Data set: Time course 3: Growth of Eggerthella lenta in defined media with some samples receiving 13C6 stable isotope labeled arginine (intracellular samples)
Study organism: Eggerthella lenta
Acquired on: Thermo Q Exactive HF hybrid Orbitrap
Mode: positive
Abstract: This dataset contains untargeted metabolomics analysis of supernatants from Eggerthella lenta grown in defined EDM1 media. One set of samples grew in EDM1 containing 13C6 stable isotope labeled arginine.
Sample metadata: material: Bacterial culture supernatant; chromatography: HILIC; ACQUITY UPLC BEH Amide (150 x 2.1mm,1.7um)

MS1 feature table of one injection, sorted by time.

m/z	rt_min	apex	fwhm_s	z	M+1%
198.196	1.79	9.9e4	5	-	-
201.976	1.79	6.4e4	7	-	-
182.290	1.79	4.5e4	5	-	-
73.089	1.79	4.1e4	7	-	-
80.050	1.79	4.0e4	3	-	-
187.152	1.79	3.9e4	5	-	-
145.097	1.79	3.8e4	6	-	-
183.031	1.80	9.1e4	27	-	-
129.102	1.80	6.6e4	11	-	-
140.967	1.80	6.6e4	7	-	-
109.023	1.80	5.8e4	42	-	-
651.680	1.80	4.2e4	6	-	-
344.228	1.81	2.9e5	13	1	15
141.953	1.81	2.2e5	3	-	-
184.990	1.81	1.6e5	4	-	-
343.212	1.81	3.0e4	5	-	-
214.119	1.81	8.9e4	10	-	-
196.152	1.83	9.2e4	12	-	-
209.946	1.83	6.7e4	28	-	-
234.115	1.83	6.5e4	23	-	-
146.971	1.84	1.6e5	4	-	-
144.493	1.84	1.1e5	4	-	-
145.474	1.84	9.7e4	4	-	-
228.008	1.84	7.2e4	15	-	-
99.969	1.84	6.6e4	3	-	-
198.177	1.85	2.6e5	5	-	-
158.998	1.85	2.3e5	3	-	-
147.013	1.85	2.2e5	3	-	-
146.969	1.85	2.0e5	3	-	-
62.929	1.85	1.8e5	2	-	-
146.946	1.85	1.4e5	4	-	-
146.949	1.85	1.3e5	5	-	-
160.996	1.85	1.1e5	3	-	-
237.911	1.85	1.0e5	3	-	-
144.491	1.85	9.2e4	3	-	-
182.969	1.85	8.5e4	6	-	-
64.928	1.85	7.5e4	4	-	-
74.101	1.85	6.8e4	9	-	-
104.953	1.85	5.7e4	2	-	-
355.877	1.85	5.5e4	20	-	-
221.994	1.85	5.4e4	4	-	-
122.964	1.85	5.4e4	10	-	-
462.147	1.85	5.0e4	9	-	-
337.121	1.85	4.9e4	7	-	-
100.932	1.86	3.4e5	16	-	-
125.071	1.86	2.0e5	46	-	-
99.014	1.86	8.2e4	7	-	-
176.103	1.86	7.9e4	30	-	-
112.076	1.86	6.1e4	27	-	-
142.985	1.86	5.3e4	5	-	-
93.040	1.86	3.9e4	5	-	-
196.178	1.87	2.1e5	16	-	-
536.728	1.87	4.1e4	14	-	-
196.180	1.88	2.7e5	27	-	-
214.112	1.88	2.5e5	5	-	-
388.254	1.88	2.5e5	4	1	23
197.167	1.88	1.1e5	2	-	-
366.798	1.88	7.5e4	7	-	-
357.823	1.88	6.5e4	7	-	-
84.045	1.88	5.6e4	23	-	-
71.972	1.88	5.3e4	34	-	-
214.148	1.89	3.2e5	26	-	-
142.004	1.89	1.6e5	11	-	-
213.209	1.89	1.2e5	3	-	-
194.118	1.89	5.6e4	19	-	-
160.133	1.89	4.5e4	15	-	-
90.091	1.90	3.6e4	20	-	-
123.100	1.91	4.2e4	5	-	-
74.094	1.92	1.8e5	12	-	-
187.017	1.92	4.5e4	6	-	-
200.192	1.93	1.5e5	3	-	-
74.085	1.93	8.6e4	14	-	-
217.098	1.93	6.8e4	14	-	-
110.522	1.93	6.6e4	7	-	-
125.090	1.93	4.3e4	16	-	-
247.217	1.93	4.1e4	7	-	-
141.102	1.93	4.0e4	8	-	-
199.181	1.93	2.3e5	342	-	-
214.253	1.93	1.0e5	3	-	-
277.860	1.93	5.4e4	15	-	-
219.048	1.93	4.0e4	7	-	-
91.042	1.93	3.7e4	4	-	-
432.281	1.94	1.9e5	4	-	-
230.248	1.94	1.3e5	3	-	-
182.940	1.94	8.5e4	26	-	-
223.054	1.94	6.0e4	6	-	-
187.144	1.94	5.2e4	4	-	-
404.817	1.94	5.0e4	4	-	-
437.797	1.94	4.9e4	13	-	-
99.055	1.94	4.2e4	4	-	-
164.107	1.94	3.3e4	6	-	-
198.177	1.95	2.7e5	27	-	-
158.165	1.95	1.4e5	31	-	-
74.100	1.95	1.4e5	2	-	-
76.039	1.95	8.5e4	8	-	-
119.071	1.95	5.3e4	18	-	-
214.127	1.96	8.4e4	11	-	-
182.998	1.96	8.2e4	3	-	-
309.896	1.96	5.1e4	17	-	-
218.091	1.96	4.7e4	7	-	-
